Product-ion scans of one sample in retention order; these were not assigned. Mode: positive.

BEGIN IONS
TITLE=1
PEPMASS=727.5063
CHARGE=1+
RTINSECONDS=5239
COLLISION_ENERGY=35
709.6045 999
599.5778 629
671.6131 449
699.6026 432
710.6472 333
601.5686 279
600.5805 219
585.5200 204
573.5910 166
583.5571 155
700.6646 152
672.6501 147
629.5192 144
681.7331 139
END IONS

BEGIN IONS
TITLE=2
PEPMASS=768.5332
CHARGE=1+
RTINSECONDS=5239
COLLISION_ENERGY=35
640.4988 999
750.7547 987
740.7695 604
712.7101 512
642.5605 172
614.5796 166
626.5870 158
726.7614 155
612.6004 151
622.5869 141
542.4706 129
512.5264 123
727.7371 122
709.7134 118
END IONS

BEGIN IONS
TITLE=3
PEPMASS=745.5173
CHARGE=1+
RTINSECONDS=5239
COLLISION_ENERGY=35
727.6571 999
450.3356 335
468.4362 304
449.3693 271
467.1829 246
617.5536 155
603.5799 147
717.7482 141
709.7133 131
699.7983 94
599.7230 89
726.6344 85
457.4966 85
408.4298 82
END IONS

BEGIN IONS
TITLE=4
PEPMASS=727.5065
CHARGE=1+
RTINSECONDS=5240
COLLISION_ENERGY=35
709.6631 999
599.4735 598
671.6445 487
699.7294 392
601.5059 220
585.6585 175
583.5660 162
573.5784 160
681.7099 155
629.5611 146
581.5826 139
628.6097 136
543.6685 118
615.5668 106
END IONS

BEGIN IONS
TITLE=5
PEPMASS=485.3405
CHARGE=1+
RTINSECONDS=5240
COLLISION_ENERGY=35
467.4688 999
457.3893 549
359.4061 385
343.3020 355
387.3959 349
357.2817 338
369.3863 222
429.4117 194
341.2938 189
401.4876 187
331.2809 177
373.2977 169
329.2961 147
439.5372 144
END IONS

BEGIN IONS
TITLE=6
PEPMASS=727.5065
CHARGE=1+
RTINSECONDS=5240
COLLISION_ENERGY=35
709.6230 999
599.4996 625
671.7440 423
699.6803 416
710.7574 282
600.5192 231
601.5590 212
629.5270 178
585.5226 178
583.5300 168
671.1097 153
672.6835 149
681.6774 148
700.7184 141
END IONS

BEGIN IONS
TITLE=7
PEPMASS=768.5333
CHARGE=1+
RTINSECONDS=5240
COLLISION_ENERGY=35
640.5540 999
750.7111 923
740.8387 580
712.7449 546
642.6865 228
614.6479 182
626.5687 178
542.5325 172
669.6127 167
624.6039 155
668.6936 143
641.5753 138
712.0826 133
726.6845 130
END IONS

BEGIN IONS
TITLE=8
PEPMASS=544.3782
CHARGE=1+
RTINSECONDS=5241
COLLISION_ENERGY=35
526.4921 999
498.4985 280
416.3817 265
445.3466 169
516.5554 157
515.6029 109
430.3705 102
444.4151 92
400.4750 87
417.4369 79
446.3472 78
418.3892 74
398.4255 73
525.5000 68
END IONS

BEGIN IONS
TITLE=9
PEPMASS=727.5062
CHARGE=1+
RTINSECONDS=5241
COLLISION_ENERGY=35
709.6555 999
599.5179 625
671.5967 587
699.6154 385
601.5490 272
585.5328 212
581.5892 164
583.4894 148
573.5988 142
571.5366 134
501.4675 127
445.4900 116
629.4918 114
681.6462 112
END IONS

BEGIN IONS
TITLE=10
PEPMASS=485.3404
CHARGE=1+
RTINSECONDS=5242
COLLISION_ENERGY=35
467.4134 999
457.4488 560
343.1915 465
359.3547 453
357.2555 406
387.2778 397
429.4420 258
401.4281 200
373.3475 190
341.2621 185
369.3486 180
386.3317 179
331.2772 161
345.2936 157
END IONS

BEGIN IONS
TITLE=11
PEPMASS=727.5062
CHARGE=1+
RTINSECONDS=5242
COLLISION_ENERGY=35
709.6114 999
599.5710 557
671.6316 392
710.6490 378
699.6650 348
601.5527 214
585.5580 203
600.5934 190
573.5078 182
672.6400 174
583.5922 166
700.6811 160
581.4781 132
629.5816 127
END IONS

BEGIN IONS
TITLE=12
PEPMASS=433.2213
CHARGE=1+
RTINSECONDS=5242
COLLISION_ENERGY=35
355.1271 999
415.0815 552
397.3315 151
383.2834 145
373.2638 132
323.1901 119
189.0461 103
337.3035 83
327.3129 69
365.2184 64
219.1110 60
295.2027 59
271.1897 52
243.2029 50
END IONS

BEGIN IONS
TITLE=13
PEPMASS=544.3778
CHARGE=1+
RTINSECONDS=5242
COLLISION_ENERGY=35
526.5368 999
498.5198 412
416.3712 341
445.4161 221
516.4561 216
525.7630 182
459.3368 125
515.4841 119
417.3396 114
444.4044 108
431.4346 96
430.3728 95
508.5840 94
446.3787 79
END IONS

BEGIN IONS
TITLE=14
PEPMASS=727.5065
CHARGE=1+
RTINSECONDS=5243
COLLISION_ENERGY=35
709.6200 999
599.5386 525
699.5807 445
671.6569 425
585.5192 209
583.5738 162
601.5591 149
581.5671 123
573.5637 121
629.6189 121
681.8173 105
615.4593 102
571.6154 101
691.7814 85
END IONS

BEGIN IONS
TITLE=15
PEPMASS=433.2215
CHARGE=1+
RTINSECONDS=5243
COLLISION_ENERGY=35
355.0956 999
415.0716 533
397.0930 183
373.1859 136
383.3156 117
323.1507 112
189.0426 105
327.3358 92
365.2046 75
337.2884 74
219.1780 68
295.2353 65
369.2173 56
243.2421 47
END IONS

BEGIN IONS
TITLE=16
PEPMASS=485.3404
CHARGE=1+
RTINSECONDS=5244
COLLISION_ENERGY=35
467.4927 999
457.4870 516
343.3235 475
359.3469 371
357.3262 356
387.4243 355
386.3262 255
401.3790 241
373.3000 176
341.4153 170
345.3200 165
429.4415 152
231.2643 147
271.2089 147
END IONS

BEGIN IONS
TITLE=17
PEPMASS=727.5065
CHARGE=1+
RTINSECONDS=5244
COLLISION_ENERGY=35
709.6470 999
599.5576 761
671.6329 628
710.6876 625
699.7209 559
601.5504 326
600.4654 303
700.6890 275
672.7643 257
585.5402 250
629.5074 237
583.6382 207
681.6246 184
573.5322 168
END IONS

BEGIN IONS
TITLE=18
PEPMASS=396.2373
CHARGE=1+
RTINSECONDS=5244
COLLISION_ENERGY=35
379.0354 999
187.0670 61
259.1508 60
319.1649 48
241.1237 38
301.2114 19
361.0009 12
377.3898 12
277.2601 11
284.2874 10
END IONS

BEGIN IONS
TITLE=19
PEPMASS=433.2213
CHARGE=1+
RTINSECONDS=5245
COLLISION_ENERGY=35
355.1582 999
415.2239 500
397.1436 167
383.3300 140
373.2963 137
323.1971 117
189.1176 106
337.3058 93
327.3566 80
365.2873 69
295.3131 66
219.1074 54
369.2804 51
285.2416 44
END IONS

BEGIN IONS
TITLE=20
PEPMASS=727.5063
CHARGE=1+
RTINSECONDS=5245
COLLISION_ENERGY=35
709.5978 999
599.6517 458
671.7266 396
699.7028 375
681.7584 190
601.5880 185
585.5356 164
628.6636 163
583.6103 162
629.6104 135
457.4290 129
615.6322 125
455.3737 122
555.4901 121
END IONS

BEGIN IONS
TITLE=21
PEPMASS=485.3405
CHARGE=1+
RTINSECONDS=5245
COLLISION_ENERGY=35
467.4674 999
457.4720 439
343.2731 396
387.4235 337
359.3310 323
357.3506 258
373.3120 212
429.4078 192
386.3005 170
401.3042 169
245.1324 156
341.4147 151
369.3746 148
345.3356 142
END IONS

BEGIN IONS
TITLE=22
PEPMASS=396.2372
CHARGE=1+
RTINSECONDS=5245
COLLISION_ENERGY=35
379.0669 999
259.2259 67
187.1044 65
319.0624 47
300.9697 37
241.2394 31
277.1517 14
159.0602 12
END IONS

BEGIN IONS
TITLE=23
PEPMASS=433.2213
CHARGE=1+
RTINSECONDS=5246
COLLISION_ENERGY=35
355.1494 999
415.1281 599
397.1377 200
373.2864 144
323.2313 130
383.3527 127
327.3884 97
337.2909 89
188.9857 81
295.2592 76
219.1479 73
271.1081 67
365.2318 57
243.1373 52
END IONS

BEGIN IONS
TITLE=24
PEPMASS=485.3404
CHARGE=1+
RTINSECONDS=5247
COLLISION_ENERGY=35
467.4289 999
457.4618 580
359.3286 411
343.3035 382
387.3487 369
401.4032 245
357.3266 232
429.4309 214
341.3420 186
369.3840 178
257.2011 153
386.3184 149
259.2171 137
373.2760 136
END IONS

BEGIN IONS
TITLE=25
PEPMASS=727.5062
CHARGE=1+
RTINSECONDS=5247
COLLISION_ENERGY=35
709.6602 999
599.4788 479
699.7841 317
671.7003 235
681.7333 200
585.5089 173
601.5325 169
583.6824 156
615.5922 126
691.6271 119
543.6054 112
499.4311 106
573.5167 105
571.5085 105
END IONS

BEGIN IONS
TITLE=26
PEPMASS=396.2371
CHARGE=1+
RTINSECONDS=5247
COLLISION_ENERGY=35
379.0464 999
187.1060 60
259.1399 56
319.2365 47
241.1577 33
377.2845 20
301.2705 19
289.2499 13
284.2375 13
242.1443 12
277.1877 11
159.0219 11
END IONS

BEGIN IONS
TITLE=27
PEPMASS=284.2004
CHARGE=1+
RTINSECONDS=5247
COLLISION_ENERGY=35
157.0201 999
256.3156 388
156.1273 372
129.9838 236
200.0683 115
186.0773 104
266.1936 88
158.1127 88
199.0767 75
254.1794 68
242.2056 51
185.2387 50
168.0777 46
172.0837 43
END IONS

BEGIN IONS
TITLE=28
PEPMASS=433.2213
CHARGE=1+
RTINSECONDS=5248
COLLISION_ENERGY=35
355.1304 999
415.2414 505
397.0959 186
373.2092 140
383.3286 113
323.2070 112
189.0374 102
327.3177 87
365.3393 74
337.2970 70
369.3398 60
219.1789 60
243.1648 55
295.1432 55
END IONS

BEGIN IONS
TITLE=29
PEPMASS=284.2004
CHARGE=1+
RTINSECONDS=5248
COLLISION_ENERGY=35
157.0445 999
256.3106 362
156.0073 307
129.9707 255
200.1910 118
158.0222 112
186.0890 109
266.1647 89
199.1507 73
168.0501 58
242.2967 47
172.1140 44
198.2102 42
170.0543 36
END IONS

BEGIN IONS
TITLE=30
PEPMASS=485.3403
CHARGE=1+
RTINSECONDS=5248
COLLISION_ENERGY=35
467.3769 999
457.5506 378
343.3169 359
387.3570 337
359.3317 313
357.3860 255
401.3783 189
369.3300 180
341.3962 175
386.3135 159
429.4701 155
383.3800 144
243.2465 131
331.2866 131
END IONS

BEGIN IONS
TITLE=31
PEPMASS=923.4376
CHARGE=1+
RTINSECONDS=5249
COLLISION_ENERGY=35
905.4767 999
904.6865 948
751.8405 845
879.7745 559
863.7173 530
475.4349 507
906.6541 452
682.5228 443
587.5236 439
417.3694 433
565.0055 406
755.5820 391
692.6315 384
473.3239 380
END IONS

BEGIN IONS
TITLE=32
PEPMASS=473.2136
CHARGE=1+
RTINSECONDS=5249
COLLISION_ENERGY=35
455.2986 999
413.2611 686
383.3397 119
353.3200 89
337.3666 23
414.2733 20
335.2126 20
230.9819 18
351.3076 14
395.2936 13
441.3202 10
END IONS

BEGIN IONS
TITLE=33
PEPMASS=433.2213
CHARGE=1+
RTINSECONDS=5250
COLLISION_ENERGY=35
355.2537 999
415.1827 671
397.2112 198
323.2043 151
373.3839 134
383.3889 118
189.1228 109
327.2614 101
337.3301 99
365.3088 83
295.3579 75
243.1910 63
271.2178 56
253.1083 51
END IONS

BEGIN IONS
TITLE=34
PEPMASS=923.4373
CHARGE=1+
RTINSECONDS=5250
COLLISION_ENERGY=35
473.4246 999
905.5969 552
886.9637 431
904.6445 402
615.5999 369
759.6942 350
793.5535 318
476.2908 313
830.3359 302
834.3455 289
569.3894 275
794.8257 274
809.5694 274
863.6332 253
END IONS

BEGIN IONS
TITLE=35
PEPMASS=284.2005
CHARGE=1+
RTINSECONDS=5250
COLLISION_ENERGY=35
157.0727 999
256.2626 402
156.0756 355
130.0931 237
200.1018 110
186.0652 100
158.1356 81
242.2654 62
199.0730 54
254.2516 54
172.1417 46
168.1018 41
185.1199 35
184.1302 34
END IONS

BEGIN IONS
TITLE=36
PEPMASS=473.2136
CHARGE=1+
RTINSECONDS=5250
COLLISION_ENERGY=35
455.2956 999
413.2809 550
383.2920 131
353.3116 71
337.1473 21
395.2962 18
379.2606 16
463.5022 16
351.1304 15
437.3415 13
441.1404 13
335.2465 12
456.3632 11
END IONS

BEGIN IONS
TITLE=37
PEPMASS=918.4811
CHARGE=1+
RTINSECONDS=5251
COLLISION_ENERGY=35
899.6463 999
900.8165 580
691.8132 262
789.5364 208
459.4531 171
713.8497 163
857.6403 159
881.9308 155
829.2609 153
689.4222 145
663.5587 140
861.3001 135
895.3086 118
592.4953 118
END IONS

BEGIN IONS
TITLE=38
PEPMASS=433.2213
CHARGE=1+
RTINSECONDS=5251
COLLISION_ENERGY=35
355.2158 999
415.0258 622
397.2256 200
373.2022 143
323.2253 133
383.3902 117
189.0857 108
337.3410 89
327.2345 88
219.1442 68
365.3000 64
295.2593 63
243.1984 60
369.2886 51
END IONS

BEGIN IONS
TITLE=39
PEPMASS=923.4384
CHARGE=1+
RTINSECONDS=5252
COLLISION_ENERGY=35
904.6229 999
473.2415 849
905.6160 707
862.6842 316
832.0237 305
890.4007 303
861.5517 290
657.2800 287
471.8920 273
828.4011 245
832.7542 231
879.6813 213
705.3771 204
618.9800 197
END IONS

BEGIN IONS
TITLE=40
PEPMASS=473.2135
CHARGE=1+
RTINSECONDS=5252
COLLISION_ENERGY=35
455.3383 999
413.2565 586
383.2480 128
353.3019 78
337.2139 25
463.4415 18
437.3106 17
231.1133 16
379.4005 16
395.3458 15
335.2322 14
441.3575 14
414.2198 13
323.2143 11
END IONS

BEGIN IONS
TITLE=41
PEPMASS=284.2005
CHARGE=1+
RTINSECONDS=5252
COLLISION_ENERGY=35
157.0580 999
256.2154 353
156.1174 323
130.0649 194
158.0595 105
200.0962 105
186.0610 91
266.1229 65
254.2024 64
199.0695 57
168.1502 50
172.0659 43
185.0440 40
170.0601 39
END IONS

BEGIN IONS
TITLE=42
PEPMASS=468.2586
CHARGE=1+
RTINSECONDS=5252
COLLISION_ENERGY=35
433.0604 999
369.2751 979
449.4004 809
439.4769 718
383.3139 578
450.3630 571
341.2991 500
355.3133 426
339.3071 345
370.2350 328
327.3229 314
368.4033 306
382.1736 305
255.1220 269
END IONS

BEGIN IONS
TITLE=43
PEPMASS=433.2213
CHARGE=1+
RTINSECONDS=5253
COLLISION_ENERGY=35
355.0950 999
415.0771 594
397.1461 175
373.2592 156
383.2838 155
323.2914 109
337.3108 98
327.3031 92
189.0854 91
295.2471 69
219.0578 63
387.2797 50
365.3493 49
243.1781 47
END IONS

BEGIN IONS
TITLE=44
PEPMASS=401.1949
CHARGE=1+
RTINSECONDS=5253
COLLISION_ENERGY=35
383.1654 999
313.2335 854
341.3022 796
317.2199 630
155.0798 605
243.1920 498
169.0893 463
303.1112 458
355.3488 449
229.1972 419
339.2459 397
211.0984 396
283.2628 392
141.0502 384
END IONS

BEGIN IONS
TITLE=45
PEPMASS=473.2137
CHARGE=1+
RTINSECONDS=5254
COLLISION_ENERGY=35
455.3476 999
413.2599 567
383.2174 97
353.3054 85
379.3665 17
231.1782 15
227.1403 14
351.0750 14
355.3222 14
456.4560 13
337.2118 13
443.3774 12
335.2233 11
463.5275 11
END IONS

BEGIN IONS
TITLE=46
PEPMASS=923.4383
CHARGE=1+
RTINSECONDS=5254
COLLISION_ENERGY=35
473.1241 999
905.6916 654
879.8309 312
662.3967 309
890.4024 282
844.2421 234
848.1630 207
613.7469 199
681.3698 188
904.1160 157
878.5335 152
887.0603 140
887.8054 137
720.5793 129
END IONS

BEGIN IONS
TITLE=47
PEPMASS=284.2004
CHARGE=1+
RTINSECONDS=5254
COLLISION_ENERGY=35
157.0490 999
256.2471 386
156.0403 340
130.0044 241
200.0909 144
186.1079 104
158.0484 90
254.1217 74
199.1043 65
266.2906 58
168.0805 58
172.1059 51
242.2312 46
185.0410 39
END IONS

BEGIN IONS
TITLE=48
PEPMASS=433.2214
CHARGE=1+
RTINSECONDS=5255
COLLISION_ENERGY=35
355.1431 999
415.0766 616
397.0876 168
383.2484 151
373.2998 126
323.2365 113
189.0652 90
327.2386 83
337.3099 73
243.0915 62
271.1153 54
295.3140 54
365.2285 52
219.1704 51
END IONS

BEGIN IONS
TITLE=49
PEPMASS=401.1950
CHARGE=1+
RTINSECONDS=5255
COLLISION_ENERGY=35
383.1913 999
313.2549 697
317.1436 642
155.0235 522
243.2215 487
339.2058 472
169.1450 428
355.3804 417
283.2285 398
341.1474 394
225.1610 357
141.0279 351
229.2008 341
331.2570 332
END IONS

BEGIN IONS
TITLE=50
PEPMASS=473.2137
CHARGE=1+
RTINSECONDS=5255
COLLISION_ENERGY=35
455.2425 999
413.3212 587
383.3289 118
353.2055 87
337.3403 26
463.5620 24
379.3041 17
231.1391 16
399.2025 14
351.2423 13
456.2677 11
227.0542 11
END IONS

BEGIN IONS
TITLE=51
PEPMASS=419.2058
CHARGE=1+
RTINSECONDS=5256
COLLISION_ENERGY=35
401.2211 999
231.0264 199
151.0876 130
363.1888 83
169.0779 50
255.0015 31
300.2715 24
390.3651 23
388.3975 18
207.2455 17
402.3125 15
323.2447 15
321.3732 14
307.2973 14
END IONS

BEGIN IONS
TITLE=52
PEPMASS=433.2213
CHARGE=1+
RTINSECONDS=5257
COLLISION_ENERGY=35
355.1281 999
415.1465 616
397.1093 225
373.2140 145
383.2619 138
323.2841 121
189.0767 102
337.2331 95
327.3430 87
365.2988 77
219.0488 75
414.4445 67
295.2259 57
369.3398 55
END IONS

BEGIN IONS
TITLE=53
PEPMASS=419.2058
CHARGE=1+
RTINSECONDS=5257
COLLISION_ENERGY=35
401.2420 999
231.1160 198
151.0075 110
363.2585 61
169.0976 49
255.1227 33
300.2716 21
359.3931 17
189.2095 14
298.3537 11
281.2062 11
307.1989 11
END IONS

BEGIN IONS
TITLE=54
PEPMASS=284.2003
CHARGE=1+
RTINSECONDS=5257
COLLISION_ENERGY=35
157.0706 999
256.2080 382
156.0150 337
129.9975 263
200.1024 111
186.0587 97
158.0354 96
266.2114 80
254.2812 64
242.2395 63
199.0631 61
168.0829 45
172.1774 42
185.1754 41
END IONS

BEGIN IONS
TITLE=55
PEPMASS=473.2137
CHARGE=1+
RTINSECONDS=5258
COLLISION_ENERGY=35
455.3184 999
413.3059 527
383.3135 134
353.2615 60
335.1498 20
379.3071 16
351.1383 15
231.1488 13
199.0322 12
395.2356 12
227.1610 12
355.3527 11
END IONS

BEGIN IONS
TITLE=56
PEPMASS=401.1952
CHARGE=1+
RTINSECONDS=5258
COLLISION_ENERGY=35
383.2299 999
313.2429 767
155.0829 609
317.1892 577
243.1179 442
355.3224 421
339.3210 417
331.2717 380
283.2433 373
303.1392 370
229.2051 367
215.0874 358
225.1610 349
141.0640 340
END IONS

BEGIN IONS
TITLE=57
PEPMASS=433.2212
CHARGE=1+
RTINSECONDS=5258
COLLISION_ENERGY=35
355.1399 999
415.1336 556
397.1306 220
373.2255 141
323.2570 115
383.2351 113
337.2413 97
189.1005 96
327.2938 87
295.1147 80
414.4737 76
219.1296 70
243.1368 67
341.2334 58
END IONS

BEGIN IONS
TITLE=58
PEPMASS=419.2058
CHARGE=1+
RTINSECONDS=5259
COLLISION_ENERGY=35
401.2419 999
231.0922 202
151.0624 121
363.1911 60
168.9482 59
255.1270 40
207.2033 20
307.2256 18
300.2177 16
189.1769 13
359.3468 12
323.1920 11
345.2697 11
186.9821 11
END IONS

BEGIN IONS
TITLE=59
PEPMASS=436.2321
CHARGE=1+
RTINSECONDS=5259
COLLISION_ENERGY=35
418.9830 999
401.2966 274
418.2658 110
417.4099 45
267.1879 33
357.3055 20
231.1035 19
403.3191 13
356.2601 11
END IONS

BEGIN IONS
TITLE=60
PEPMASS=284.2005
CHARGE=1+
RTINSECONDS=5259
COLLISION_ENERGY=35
157.0592 999
256.2230 385
156.0585 287
130.0060 225
200.1689 117
186.0868 97
158.0661 83
266.2313 75
199.1021 61
254.2842 52
242.2437 50
168.1154 47
172.1365 44
184.0548 39
END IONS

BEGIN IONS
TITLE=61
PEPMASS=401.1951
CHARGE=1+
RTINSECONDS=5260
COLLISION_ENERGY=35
383.1990 999
313.2880 737
155.0844 591
317.1287 580
339.3125 502
169.1661 457
355.2951 433
225.1611 430
243.1985 428
331.1593 428
303.2149 392
211.0370 371
283.2368 364
141.0993 336
END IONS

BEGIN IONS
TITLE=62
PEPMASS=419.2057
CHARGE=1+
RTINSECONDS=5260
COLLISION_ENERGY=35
401.2298 999
231.0161 221
151.0174 117
168.9514 56
363.1736 33
255.0513 29
207.2530 17
189.1705 15
323.2249 13
307.1835 11
END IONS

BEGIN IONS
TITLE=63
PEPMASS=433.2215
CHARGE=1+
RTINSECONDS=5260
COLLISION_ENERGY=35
355.1484 999
415.2565 501
397.2367 179
373.1479 166
383.2980 116
323.2484 105
188.9936 97
337.3370 94
327.3090 77
295.3057 64
219.1037 60
271.1572 59
365.2676 58
345.2455 56
END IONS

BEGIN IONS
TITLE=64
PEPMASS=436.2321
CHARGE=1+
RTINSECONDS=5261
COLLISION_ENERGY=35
419.0463 999
401.2891 313
418.3949 162
417.3563 68
267.1244 25
357.3025 20
231.0245 18
END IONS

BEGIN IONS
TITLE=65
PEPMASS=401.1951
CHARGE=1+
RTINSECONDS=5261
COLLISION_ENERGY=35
313.2233 999
383.1778 932
155.0484 806
317.0868 726
169.0757 532
243.1676 518
303.1341 480
339.1324 467
331.1474 465
141.0275 443
215.1969 435
283.2206 423
229.1768 411
211.1292 397
END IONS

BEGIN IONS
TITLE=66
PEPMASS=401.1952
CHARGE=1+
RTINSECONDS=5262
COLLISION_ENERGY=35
383.1988 999
313.2537 898
317.2288 800
155.0461 767
211.0689 659
355.2633 636
243.2174 634
331.1624 576
169.1490 574
229.1559 551
225.1884 534
141.0749 524
339.2499 507
283.2440 499
END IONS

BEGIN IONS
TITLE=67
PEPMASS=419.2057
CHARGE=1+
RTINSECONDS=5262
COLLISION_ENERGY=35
401.2505 999
231.0399 213
151.0098 127
168.9547 50
255.0833 30
363.2084 26
207.1653 15
391.3804 10
END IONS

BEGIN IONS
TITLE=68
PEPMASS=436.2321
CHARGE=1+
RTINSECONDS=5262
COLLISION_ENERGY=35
418.9298 999
401.2622 263
417.3097 42
267.1873 21
231.1422 15
END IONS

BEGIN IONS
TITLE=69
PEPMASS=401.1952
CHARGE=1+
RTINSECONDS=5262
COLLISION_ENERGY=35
313.2900 999
383.1983 791
155.0470 685
317.1688 579
169.0862 517
243.1567 443
331.2502 439
141.0670 432
303.1744 411
355.2444 408
339.2408 400
211.1341 379
229.1831 367
225.2341 342
END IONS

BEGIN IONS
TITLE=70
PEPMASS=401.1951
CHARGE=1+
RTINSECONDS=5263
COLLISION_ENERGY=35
383.1782 999
313.2051 905
155.1661 625
317.2469 607
169.0742 606
355.3522 575
243.2539 572
331.2028 566
339.3179 529
303.2616 480
215.1390 463
283.2291 425
141.0358 393
225.1100 385
END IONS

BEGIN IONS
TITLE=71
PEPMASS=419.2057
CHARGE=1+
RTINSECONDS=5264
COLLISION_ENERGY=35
401.2657 999
231.0259 221
150.9867 111
169.0427 56
255.1418 32
207.2482 17
363.3132 15
189.1503 12
END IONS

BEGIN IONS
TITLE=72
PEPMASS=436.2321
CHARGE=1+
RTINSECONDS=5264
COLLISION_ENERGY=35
418.9406 999
401.2349 256
231.0840 22
267.0499 17
END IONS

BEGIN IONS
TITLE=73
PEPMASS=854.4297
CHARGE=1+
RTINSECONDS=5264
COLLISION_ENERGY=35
545.5479 999
835.6948 880
725.2579 847
724.5832 559
666.3889 543
836.6769 536
821.4764 512
693.2244 417
492.7609 308
502.5337 295
587.1770 294
793.9031 287
546.6880 283
594.3095 258
END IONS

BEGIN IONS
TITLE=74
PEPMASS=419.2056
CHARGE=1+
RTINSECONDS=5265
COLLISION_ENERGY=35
401.2551 999
231.0484 217
150.9566 127
168.9383 59
255.1667 30
207.2195 21
189.1126 15
307.1719 14
133.0226 12
363.2096 10
END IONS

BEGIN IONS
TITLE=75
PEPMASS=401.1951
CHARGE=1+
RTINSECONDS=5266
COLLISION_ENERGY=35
313.2166 999
383.1883 994
155.0353 823
317.1544 703
169.0407 673
243.1867 543
355.2148 527
331.1251 491
211.1215 482
229.1363 477
140.9656 465
339.2058 457
303.1372 400
283.1991 394
END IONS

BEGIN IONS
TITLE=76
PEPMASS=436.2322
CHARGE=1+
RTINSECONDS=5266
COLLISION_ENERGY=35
418.9481 999
401.2577 259
417.3318 28
231.0852 22
267.1956 10
END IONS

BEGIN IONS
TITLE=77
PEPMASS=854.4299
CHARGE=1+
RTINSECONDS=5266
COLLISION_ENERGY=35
836.5955 999
693.5554 582
725.4741 519
545.3328 514
835.6603 411
707.6497 376
708.4106 184
591.4664 167
739.0688 156
637.4467 140
706.8359 138
779.4086 136
810.7689 135
515.3422 132
END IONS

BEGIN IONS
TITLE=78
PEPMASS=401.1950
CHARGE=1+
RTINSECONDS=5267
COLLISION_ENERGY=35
313.2301 999
383.2775 860
155.0656 831
317.0833 693
169.0693 604
243.1341 540
339.3000 528
283.2642 496
140.9877 494
355.2413 461
225.2214 417
211.1788 416
303.2632 403
229.0954 402
END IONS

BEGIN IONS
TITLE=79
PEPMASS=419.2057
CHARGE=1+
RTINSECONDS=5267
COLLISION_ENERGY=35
401.3332 999
231.0442 219
150.9719 127
169.0625 58
255.1698 31
207.2017 23
189.1096 19
363.3469 11
323.2290 10
307.2053 10
END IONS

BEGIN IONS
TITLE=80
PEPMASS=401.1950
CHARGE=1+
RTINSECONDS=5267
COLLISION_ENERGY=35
313.2044 999
383.1933 979
155.0386 804
317.1989 722
243.1978 606
169.0815 586
339.2499 549
331.2177 525
141.0424 508
229.1793 493
355.2587 477
283.2366 455
303.0767 437
215.1055 420
END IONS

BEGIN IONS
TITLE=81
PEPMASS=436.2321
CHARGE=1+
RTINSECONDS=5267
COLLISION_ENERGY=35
418.9719 999
401.3407 263
417.4879 43
267.0891 20
231.1510 13
END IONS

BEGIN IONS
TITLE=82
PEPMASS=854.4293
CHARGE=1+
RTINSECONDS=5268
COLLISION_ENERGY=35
725.4171 999
836.5598 888
779.7477 630
693.5822 392
835.7381 339
545.5406 336
707.5002 329
793.8265 253
503.2805 200
680.4347 197
684.9509 187
777.9206 178
792.5822 169
821.6943 166
END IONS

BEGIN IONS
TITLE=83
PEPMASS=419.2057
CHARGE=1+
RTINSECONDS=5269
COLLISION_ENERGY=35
401.2531 999
231.1277 189
150.9962 118
169.0881 55
255.1850 28
207.1989 21
189.1360 13
281.0445 13
307.2460 12
END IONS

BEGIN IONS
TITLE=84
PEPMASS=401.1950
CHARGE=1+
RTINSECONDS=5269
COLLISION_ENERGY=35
313.1882 999
383.1662 895
155.0612 835
317.1526 675
169.0310 577
229.1391 530
243.1657 522
331.2390 498
355.2964 463
339.2475 457
141.0165 451
283.2351 425
303.1056 414
225.1661 404
END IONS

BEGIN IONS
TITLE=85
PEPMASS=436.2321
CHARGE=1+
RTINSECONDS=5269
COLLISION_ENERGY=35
419.0400 999
401.2677 300
418.4338 131
417.5038 42
267.1549 24
231.0344 21
END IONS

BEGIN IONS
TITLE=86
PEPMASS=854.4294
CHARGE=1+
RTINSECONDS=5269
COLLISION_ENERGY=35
725.4774 999
545.4411 837
835.8839 350
836.6627 345
707.7012 283
822.4288 246
724.7905 240
821.7584 155
693.6835 153
791.6841 152
779.6652 146
481.7285 145
783.7869 120
708.3091 116
END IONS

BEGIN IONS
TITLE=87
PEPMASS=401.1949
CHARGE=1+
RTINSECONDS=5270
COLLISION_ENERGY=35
383.1741 999
313.2372 854
155.1208 709
317.2073 610
331.3162 491
355.3376 467
169.0547 466
339.2809 439
283.2497 435
229.2096 413
243.2259 410
303.2089 407
225.0953 392
215.1611 339
END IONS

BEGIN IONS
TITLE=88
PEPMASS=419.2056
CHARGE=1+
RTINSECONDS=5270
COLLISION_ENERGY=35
401.2450 999
231.0069 227
150.9526 129
168.9955 61
255.0872 36
207.2189 22
189.1612 18
END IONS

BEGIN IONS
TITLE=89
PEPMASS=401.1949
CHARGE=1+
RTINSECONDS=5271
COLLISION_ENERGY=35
313.2434 999
383.2064 848
155.0168 705
169.0484 638
317.1903 630
331.1099 531
243.1394 492
339.1978 481
141.1068 449
303.1176 440
211.1033 420
384.2451 420
355.3651 414
225.1393 400
END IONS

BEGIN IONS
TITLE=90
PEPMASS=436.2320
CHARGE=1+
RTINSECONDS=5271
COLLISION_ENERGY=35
419.0244 999
401.2335 284
418.4206 140
417.3812 56
267.1427 18
230.9930 12
END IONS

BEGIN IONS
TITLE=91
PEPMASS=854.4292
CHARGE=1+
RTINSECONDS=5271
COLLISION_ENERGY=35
693.4827 999
725.2602 997
545.3126 863
707.4906 552
835.8321 458
779.5383 386
658.6568 344
622.2421 328
714.6066 255
565.0950 243
836.6886 227
545.9491 190
684.0357 189
697.3474 176
END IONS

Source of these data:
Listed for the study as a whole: Petroselinum crispum, blank sample
Acquired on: LTQ-FT (Thermo Fisher Scientific)
Sample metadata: tissue: root; treatment: cultivation shelf grown, 34S labeled; cultivar: Paramount; organism: Petroselinum crispum
Dataset: LC-MS analysis of parsley
